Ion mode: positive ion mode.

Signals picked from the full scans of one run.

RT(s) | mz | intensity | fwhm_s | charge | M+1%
935 | 633.601 | 4.7e1 | 7 | - | -
935 | 528.526 | 4.1e1 | 5 | - | -
935 | 518.470 | 4.1e1 | 3 | - | -
935 | 686.631 | 3.5e1 | 4 | 1 | 62
935 | 226.947 | 3.4e1 | 3 | - | -
935 | 689.669 | 2.5e1 | 5 | - | -
936 | 496.474 | 7.4e1 | 21 | - | -
936 | 182.958 | 5.6e1 | 4 | - | -
936 | 313.263 | 4.7e1 | 8 | - | -
936 | 223.986 | 4.7e1 | 8 | - | -
936 | 612.526 | 3.8e1 | 4 | - | -
936 | 570.596 | 3.2e1 | 4 | - | -
936 | 466.424 | 2.2e1 | 4 | - | -
936 | 699.630 | 1.6e1 | 8 | - | -
936 | 581.568 | 5.4e1 | 3 | - | -
936 | 591.561 | 5.1e1 | 10 | - | -
936 | 635.616 | 4.9e1 | 6 | - | -
936 | 595.576 | 4.8e1 | 7 | - | -
936 | 573.505 | 3.0e1 | 4 | - | -
936 | 653.652 | 2.9e1 | 6 | - | -
936 | 101.964 | 1.6e1 | 5 | - | -
936 | 469.442 | 1.4e1 | 5 | - | -
937 | 339.342 | 7.1e1 | 3 | - | -
937 | 624.629 | 6.7e1 | 7 | - | -
937 | 508.257 | 3.7e1 | 17 | - | -
937 | 561.510 | 3.6e1 | 11 | - | -
937 | 413.264 | 2.9e1 | 8 | - | -
937 | 408.336 | 2.7e1 | 6 | - | -
937 | 705.691 | 1.8e1 | 6 | - | -
937 | 265.951 | 1.5e1 | 3 | - | -
937 | 301.136 | 1.5e1 | 4 | - | -
937 | 143.059 | 1.3e1 | 4 | - | -
937 | 129.987 | 1.1e1 | 4 | - | -
937 | 656.597 | 4.5e1 | 10 | - | -
937 | 541.546 | 4.4e1 | 5 | - | -
937 | 527.530 | 3.3e1 | 9 | - | -
937 | 625.620 | 3.1e1 | 6 | - | -
937 | 673.638 | 2.4e1 | 3 | - | -
937 | 110.014 | 2.2e1 | 11 | - | -
937 | 499.496 | 2.2e1 | 4 | - | -
937 | 671.602 | 2.2e1 | 4 | - | -
937 | 476.415 | 1.5e1 | 7 | - | -
938 | 674.640 | 5.5e1 | 13 | - | -
938 | 563.532 | 5.1e1 | 8 | - | -
938 | 145.955 | 4.3e1 | 9 | - | -
938 | 186.976 | 4.2e1 | 4 | - | -
938 | 470.468 | 3.1e1 | 3 | - | -
938 | 730.695 | 2.7e1 | 10 | - | -
938 | 669.595 | 2.0e1 | 6 | - | -
938 | 515.355 | 1.9e1 | 3 | - | -
938 | 758.718 | 1.9e1 | 7 | - | -
938 | 136.022 | 1.7e1 | 6 | - | -
938 | 565.539 | 7.4e1 | 8 | - | -
938 | 546.491 | 6.6e1 | 32 | - | -
938 | 140.990 | 6.3e1 | 6 | - | -
938 | 614.560 | 5.8e1 | 10 | - | -
938 | 619.587 | 5.4e1 | 13 | - | -
938 | 555.555 | 4.4e1 | 6 | - | -
938 | 480.442 | 4.0e1 | 6 | 1 | 43
938 | 468.440 | 3.3e1 | 9 | - | -
938 | 527.226 | 3.2e1 | 6 | - | -
938 | 102.088 | 1.9e1 | 3 | - | -
938 | 617.417 | 1.6e1 | 4 | - | -
939 | 676.653 | 5.3e1 | 3 | - | -
939 | 556.551 | 4.9e1 | 5 | - | -
939 | 597.607 | 3.6e1 | 7 | - | -
939 | 670.607 | 3.6e1 | 5 | - | -
939 | 383.271 | 3.1e1 | 7 | - | -
939 | 495.464 | 2.7e1 | 5 | - | -
939 | 519.469 | 2.1e1 | 6 | - | -
939 | 456.442 | 2.0e1 | 5 | - | -
939 | 545.477 | 1.7e1 | 5 | - | -
939 | 137.962 | 1.4e1 | 10 | - | -
939 | 629.177 | 1.1e1 | 5 | - | -
939 | 582.571 | 7.3e1 | 3 | - | -
939 | 572.500 | 4.7e1 | 16 | - | -
939 | 678.663 | 4.6e1 | 4 | - | -
939 | 142.988 | 3.9e1 | 24 | - | -
939 | 700.659 | 3.5e1 | 7 | - | -
939 | 115.962 | 2.7e1 | 13 | - | -
940 | 579.551 | 6.4e1 | 7 | - | -
940 | 498.493 | 5.8e1 | 19 | - | -
940 | 637.622 | 5.1e1 | 7 | - | -
940 | 182.961 | 5.1e1 | 6 | - | -
940 | 628.572 | 5.0e1 | 7 | - | -
940 | 186.981 | 4.3e1 | 6 | - | -
940 | 702.674 | 4.2e1 | 12 | - | -
940 | 665.643 | 3.5e1 | 4 | - | -
940 | 547.496 | 3.2e1 | 7 | - | -
940 | 504.442 | 3.0e1 | 3 | - | -
940 | 167.983 | 1.2e1 | 5 | - | -
940 | 520.474 | 6.8e1 | 18 | - | -
940 | 600.540 | 6.0e1 | 4 | - | -
940 | 537.504 | 5.2e1 | 11 | - | -
940 | 569.568 | 4.4e1 | 4 | - | -
940 | 103.957 | 2.2e1 | 3 | - | -
940 | 125.973 | 1.3e1 | 3 | - | -
941 | 560.500 | 6.9e1 | 9 | 1 | 54
941 | 612.510 | 3.6e1 | 3 | - | -
941 | 466.428 | 2.4e1 | 4 | - | -
941 | 709.673 | 1.1e1 | 5 | - | -
941 | 553.536 | 6.7e1 | 12 | - | -
941 | 577.539 | 5.7e1 | 6 | - | -
941 | 658.615 | 5.2e1 | 13 | - | -
941 | 385.331 | 3.7e1 | 8 | - | -
941 | 645.597 | 3.6e1 | 5 | - | -
941 | 584.612 | 3.1e1 | 6 | - | -
941 | 513.517 | 2.9e1 | 6 | - | -
941 | 726.676 | 2.3e1 | 5 | - | -
941 | 110.017 | 1.5e1 | 7 | - | -
941 | 723.730 | 1.1e1 | 6 | - | -
942 | 662.648 | 6.7e1 | 9 | 1 | 55
942 | 583.584 | 3.9e1 | 4 | - | -
942 | 313.251 | 3.8e1 | 5 | - | -
942 | 598.602 | 3.7e1 | 7 | - | -
942 | 511.488 | 3.6e1 | 6 | - | -
942 | 528.536 | 3.5e1 | 5 | - | -
942 | 521.471 | 3.4e1 | 12 | - | -
942 | 728.690 | 2.4e1 | 7 | - | -
942 | 143.066 | 1.3e1 | 4 | - | -
942 | 284.899 | 1.2e1 | 4 | - | -
942 | 676.661 | 5.8e1 | 3 | - | -
942 | 692.683 | 4.6e1 | 3 | 1 | 51
942 | 690.677 | 4.6e1 | 8 | - | -
942 | 659.614 | 4.2e1 | 5 | - | -
942 | 655.575 | 2.8e1 | 3 | - | -
942 | 430.906 | 2.0e1 | 6 | - | -
943 | 603.554 | 5.3e1 | 11 | - | -
943 | 672.622 | 5.3e1 | 11 | - | -
943 | 629.565 | 3.9e1 | 8 | - | -
943 | 649.639 | 3.7e1 | 7 | - | -
943 | 146.974 | 3.5e1 | 5 | - | -
943 | 528.525 | 3.4e1 | 3 | - | -
943 | 470.464 | 2.9e1 | 8 | - | -
943 | 519.445 | 2.2e1 | 3 | - | -
943 | 551.521 | 6.6e1 | 7 | - | -
943 | 572.507 | 5.7e1 | 30 | - | -
943 | 642.589 | 4.4e1 | 5 | - | -
943 | 157.079 | 2.5e1 | 8 | - | -
943 | 667.672 | 2.3e1 | 6 | - | -
943 | 740.677 | 2.2e1 | 4 | - | -
944 | 658.603 | 5.4e1 | 10 | - | -
944 | 555.561 | 5.2e1 | 5 | - | -
944 | 617.561 | 4.5e1 | 16 | - | -
944 | 647.611 | 4.2e1 | 8 | - | -
944 | 313.268 | 4.1e1 | 3 | 1 | 27
944 | 157.083 | 3.5e1 | 10 | - | -
944 | 631.580 | 3.5e1 | 6 | - | -
944 | 611.609 | 3.4e1 | 6 | - | -
944 | 718.709 | 2.8e1 | 4 | - | -
944 | 530.459 | 2.5e1 | 3 | - | -
944 | 101.005 | 2.1e1 | 9 | - | -
944 | 585.490 | 2.0e1 | 4 | - | -
944 | 683.598 | 1.8e1 | 4 | - | -
944 | 567.554 | 6.5e1 | 9 | - | -
944 | 589.536 | 4.8e1 | 17 | - | -
944 | 518.460 | 4.3e1 | 14 | - | -
944 | 645.587 | 4.2e1 | 5 | - | -
944 | 511.497 | 4.1e1 | 6 | - | -
944 | 542.554 | 3.9e1 | 9 | - | -
944 | 716.693 | 3.5e1 | 4 | - | -
944 | 677.664 | 3.4e1 | 5 | - | -
944 | 671.610 | 2.6e1 | 6 | - | -
944 | 742.724 | 1.5e1 | 4 | - | -
944 | 306.885 | 1.4e1 | 5 | - | -
944 | 136.017 | 1.3e1 | 5 | - | -
944 | 476.406 | 1.2e1 | 4 | - | -
944 | 467.427 | 1.1e1 | 5 | - | -
945 | 534.486 | 7.6e1 | 6 | 1 | 57
945 | 492.443 | 3.2e1 | 6 | - | -
945 | 753.678 | 1.3e1 | 7 | - | -
945 | 615.546 | 3.6e1 | 5 | - | -
945 | 570.582 | 3.4e1 | 4 | - | -
945 | 587.521 | 3.2e1 | 9 | - | -
945 | 103.954 | 2.4e1 | 8 | - | -
945 | 513.505 | 2.3e1 | 7 | - | -
945 | 165.988 | 2.0e1 | 6 | - | -
945 | 748.707 | 1.6e1 | 4 | - | -
946 | 541.539 | 4.5e1 | 7 | - | -
946 | 529.241 | 3.8e1 | 8 | - | -
946 | 158.962 | 2.9e1 | 4 | - | -
946 | 669.606 | 1.5e1 | 5 | - | -
946 | 644.593 | 6.6e1 | 11 | - | -
946 | 676.655 | 6.4e1 | 9 | - | -
946 | 614.558 | 5.4e1 | 5 | - | -
946 | 186.977 | 4.1e1 | 13 | - | -
946 | 661.637 | 3.9e1 | 8 | - | -
946 | 103.958 | 2.6e1 | 9 | - | -
947 | 652.655 | 5.6e1 | 11 | - | -
947 | 532.472 | 4.7e1 | 13 | - | -
947 | 668.593 | 2.9e1 | 4 | - | -
947 | 115.965 | 2.0e1 | 5 | - | -
947 | 429.293 | 1.2e1 | 5 | - | -
947 | 630.590 | 7.5e1 | 6 | - | -
947 | 575.521 | 4.7e1 | 8 | - | -
947 | 720.706 | 3.4e1 | 5 | - | -
947 | 395.218 | 3.1e1 | 3 | - | -
947 | 657.596 | 3.1e1 | 5 | - | -
947 | 265.957 | 2.5e1 | 4 | - | -
948 | 512.510 | 6.7e1 | 4 | - | -
948 | 140.992 | 5.4e1 | 29 | - | -
948 | 686.638 | 4.7e1 | 7 | - | -
948 | 468.450 | 3.5e1 | 6 | - | -
948 | 507.461 | 2.4e1 | 6 | - | -
948 | 703.665 | 2.3e1 | 5 | - | -
948 | 685.630 | 2.0e1 | 6 | - | -
948 | 114.011 | 1.8e1 | 11 | - | -
948 | 143.068 | 1.7e1 | 5 | - | -
948 | 144.978 | 7.6e1 | 19 | - | -
948 | 658.608 | 5.8e1 | 4 | - | -
948 | 628.567 | 5.5e1 | 5 | - | -
948 | 705.666 | 2.6e1 | 6 | - | -
948 | 683.639 | 2.4e1 | 5 | - | -
948 | 243.882 | 2.3e1 | 5 | - | -
948 | 754.689 | 1.7e1 | 6 | - | -
948 | 487.490 | 1.3e1 | 3 | - | -
949 | 650.638 | 7.6e1 | 24 | - | -
949 | 508.474 | 7.4e1 | 26 | - | -
949 | 640.606 | 5.2e1 | 6 | - | -
949 | 395.211 | 4.3e1 | 4 | - | -
949 | 704.688 | 3.7e1 | 5 | 1 | 66
949 | 500.495 | 2.9e1 | 6 | - | -
949 | 519.451 | 2.2e1 | 3 | - | -
949 | 758.712 | 1.6e1 | 3 | - | -
949 | 482.456 | 5.0e1 | 14 | - | -
949 | 484.470 | 4.5e1 | 5 | 1 | 35
949 | 182.962 | 4.1e1 | 7 | - | -
949 | 505.238 | 3.4e1 | 11 | - | -
949 | 480.444 | 3.1e1 | 4 | - | -
949 | 570.470 | 2.9e1 | 7 | - | -
949 | 162.906 | 1.2e1 | 5 | - | -
950 | 607.585 | 6.3e1 | 14 | - | -
950 | 506.463 | 4.8e1 | 35 | - | -
950 | 101.509 | 2.1e1 | 4 | - | -
950 | 734.722 | 2.5e1 | 3 | - | -
950 | 516.447 | 2.0e1 | 7 | - | -
950 | 481.451 | 2.0e1 | 4 | - | -
950 | 456.455 | 1.8e1 | 6 | - | -
950 | 408.340 | 1.4e1 | 7 | - | -
950 | 101.964 | 1.3e1 | 3 | - | -
951 | 569.565 | 5.6e1 | 4 | - | -
951 | 643.579 | 3.9e1 | 10 | - | -
951 | 675.641 | 3.6e1 | 10 | - | -
951 | 493.434 | 2.0e1 | 6 | - | -
951 | 575.386 | 1.6e1 | 3 | - | -
951 | 457.308 | 1.5e1 | 4 | - | -
951 | 676.649 | 6.6e1 | 4 | - | -
951 | 672.634 | 5.2e1 | 7 | - | -
951 | 689.665 | 3.1e1 | 11 | - | -
951 | 427.312 | 3.0e1 | 7 | - | -
951 | 468.441 | 2.8e1 | 5 | - | -
951 | 170.093 | 1.8e1 | 8 | - | -
951 | 505.447 | 1.8e1 | 4 | - | -
951 | 138.973 | 1.6e1 | 3 | - | -
952 | 664.651 | 7.2e1 | 6 | - | -
952 | 541.549 | 4.1e1 | 4 | - | -
952 | 561.503 | 3.8e1 | 3 | - | -
952 | 601.536 | 3.7e1 | 6 | - | -
952 | 667.664 | 3.2e1 | 4 | - | -
952 | 571.477 | 2.5e1 | 3 | - | -
952 | 519.455 | 2.0e1 | 4 | - | -
952 | 478.425 | 1.7e1 | 6 | - | -
952 | 581.572 | 6.5e1 | 15 | - | -
952 | 586.522 | 5.5e1 | 9 | - | -
952 | 498.482 | 4.6e1 | 4 | - | -
952 | 506.458 | 4.6e1 | 6 | - | -
952 | 598.518 | 3.9e1 | 4 | - | -
952 | 499.497 | 2.9e1 | 4 | - | -
952 | 685.617 | 2.7e1 | 9 | - | -
952 | 729.705 | 2.4e1 | 3 | - | -
953 | 628.576 | 6.6e1 | 6 | - | -
953 | 605.573 | 6.3e1 | 10 | - | -
953 | 577.542 | 5.7e1 | 3 | - | -
953 | 637.628 | 5.4e1 | 10 | - | -
953 | 654.600 | 3.9e1 | 5 | - | -
953 | 528.533 | 3.8e1 | 7 | - | -
953 | 694.690 | 3.1e1 | 5 | - | -
953 | 712.657 | 2.8e1 | 12 | - | -
953 | 671.617 | 2.8e1 | 7 | - | -
953 | 143.064 | 2.3e1 | 6 | - | -
953 | 533.473 | 2.1e1 | 3 | - | -
953 | 690.670 | 5.2e1 | 8 | - | -
953 | 484.477 | 4.7e1 | 2 | - | -
953 | 716.682 | 3.8e1 | 7 | - | -
953 | 617.579 | 3.7e1 | 5 | - | -
953 | 509.476 | 2.9e1 | 4 | - | -
953 | 742.707 | 2.3e1 | 5 | - | -
953 | 503.426 | 1.2e1 | 7 | - | -
954 | 666.658 | 5.0e1 | 5 | - | -
954 | 100.009 | 2.9e1 | 6 | - | -
954 | 707.686 | 2.3e1 | 4 | - | -
954 | 627.555 | 2.2e1 | 3 | - | -
954 | 593.565 | 7.4e1 | 11 | - | -
954 | 600.535 | 7.0e1 | 20 | - | -
954 | 494.453 | 4.3e1 | 4 | - | -
954 | 573.504 | 3.3e1 | 6 | - | -
954 | 492.452 | 3.1e1 | 6 | - | -
955 | 553.543 | 6.7e1 | 16 | - | -
955 | 621.600 | 5.9e1 | 16 | - | -
955 | 549.509 | 5.5e1 | 20 | - | -
955 | 670.614 | 4.4e1 | 9 | - | -
955 | 589.546 | 4.2e1 | 4 | - | -
955 | 598.617 | 3.6e1 | 10 | - | -
955 | 495.469 | 2.4e1 | 9 | - | -
955 | 754.719 | 1.5e1 | 5 | - | -
955 | 721.711 | 1.5e1 | 6 | - | -
955 | 477.425 | 1.2e1 | 4 | - | -
955 | 565.536 | 7.4e1 | 13 | - | -
955 | 607.579 | 6.4e1 | 7 | - | -
955 | 581.563 | 6.3e1 | 6 | - | -
955 | 539.519 | 6.2e1 | 14 | - | -
955 | 407.328 | 3.7e1 | 4 | - | -
955 | 653.663 | 3.4e1 | 6 | - | -
955 | 514.520 | 3.2e1 | 11 | - | -
955 | 157.081 | 2.8e1 | 4 | - | -
955 | 486.487 | 2.7e1 | 5 | - | -
955 | 362.914 | 2.2e1 | 5 | - | -
955 | 485.493 | 1.3e1 | 4 | - | -
956 | 664.657 | 7.0e1 | 3 | 1 | 52
956 | 591.554 | 6.8e1 | 24 | - | -
956 | 546.484 | 6.5e1 | 11 | - | -
956 | 649.630 | 4.9e1 | 8 | - | -
956 | 397.286 | 4.4e1 | 7 | - | -
956 | 598.602 | 3.7e1 | 4 | - | -
956 | 703.678 | 3.2e1 | 4 | - | -
956 | 399.299 | 2.6e1 | 7 | - | -
956 | 560.505 | 7.6e1 | 10 | - | -
956 | 652.638 | 5.9e1 | 4 | - | -
956 | 496.465 | 5.3e1 | 6 | - | -
956 | 656.603 | 5.1e1 | 12 | - | -
956 | 146.981 | 4.3e1 | 9 | - | -
956 | 706.683 | 4.2e1 | 6 | - | -
956 | 629.564 | 4.1e1 | 5 | - | -
956 | 718.702 | 3.4e1 | 7 | - | -
956 | 698.656 | 3.3e1 | 4 | - | -
956 | 384.322 | 3.0e1 | 5 | - | -
956 | 436.370 | 3.0e1 | 4 | - | -
956 | 142.985 | 2.8e1 | 9 | - | -
956 | 483.460 | 2.3e1 | 3 | - | -
956 | 147.930 | 1.8e1 | 6 | - | -
956 | 186.147 | 1.4e1 | 6 | - | -
957 | 690.661 | 5.5e1 | 10 | - | -
957 | 714.677 | 3.6e1 | 6 | - | -
957 | 523.487 | 3.4e1 | 7 | - | -
957 | 601.538 | 3.4e1 | 6 | - | -
957 | 597.210 | 1.4e1 | 5 | - | -
957 | 678.670 | 6.5e1 | 15 | - | -
957 | 603.547 | 6.4e1 | 23 | - | -
957 | 570.576 | 4.5e1 | 8 | - | -
957 | 513.520 | 2.8e1 | 4 | - | -
957 | 456.446 | 1.9e1 | 7 | - | -
957 | 543.548 | 1.7e1 | 6 | - | -
958 | 692.679 | 5.8e1 | 8 | - | -
958 | 674.637 | 5.8e1 | 9 | - | -
958 | 532.468 | 5.1e1 | 20 | - | -
958 | 656.590 | 4.1e1 | 6 | - | -
958 | 443.323 | 2.8e1 | 6 | - | -
958 | 744.719 | 2.8e1 | 8 | - | -
958 | 471.320 | 2.0e1 | 4 | - | -
958 | 129.989 | 1.7e1 | 8 | - | -
958 | 617.560 | 4.5e1 | 3 | - | -
958 | 518.458 | 4.5e1 | 10 | - | -
958 | 700.647 | 4.2e1 | 5 | - | -
958 | 583.591 | 4.0e1 | 4 | - | -
958 | 158.959 | 3.8e1 | 6 | - | -
958 | 500.511 | 2.9e1 | 10 | - | -
958 | 655.581 | 2.3e1 | 4 | - | -
958 | 186.142 | 2.3e1 | 4 | - | -
958 | 736.653 | 1.8e1 | 6 | - | -
959 | 537.503 | 5.7e1 | 8 | - | -
959 | 666.661 | 5.7e1 | 4 | - | -
959 | 577.534 | 5.7e1 | 9 | - | -
959 | 521.474 | 2.9e1 | 4 | - | -
959 | 508.259 | 1.7e1 | 9 | - | -
959 | 512.504 | 7.5e1 | 19 | - | -
959 | 534.488 | 6.6e1 | 10 | - | -
959 | 642.581 | 6.0e1 | 2 | 1 | 56
959 | 586.524 | 5.2e1 | 5 | - | -
959 | 682.614 | 3.6e1 | 4 | - | -
959 | 717.672 | 2.4e1 | 2 | - | -
959 | 499.488 | 2.1e1 | 4 | - | -
959 | 733.704 | 2.0e1 | 10 | - | -
959 | 490.428 | 1.8e1 | 8 | - | -
959 | 449.351 | 1.7e1 | 11 | - | -
960 | 657.591 | 2.7e1 | 7 | - | -
960 | 756.718 | 2.6e1 | 4 | - | -
960 | 581.569 | 7.3e1 | 16 | - | -
960 | 628.564 | 6.3e1 | 7 | - | -
960 | 551.519 | 5.4e1 | 6 | - | -
960 | 631.570 | 4.9e1 | 4 | - | -
960 | 675.647 | 4.2e1 | 3 | - | -
960 | 533.470 | 3.2e1 | 5 | - | -
960 | 527.518 | 2.8e1 | 4 | - | -
960 | 145.951 | 2.5e1 | 5 | - | -
960 | 483.466 | 2.1e1 | 4 | - | -
961 | 614.555 | 6.0e1 | 11 | - | -
961 | 569.564 | 5.5e1 | 7 | - | -
961 | 659.622 | 4.2e1 | 10 | - | -
961 | 265.959 | 4.1e1 | 10 | - | -
961 | 687.653 | 3.1e1 | 6 | - | -
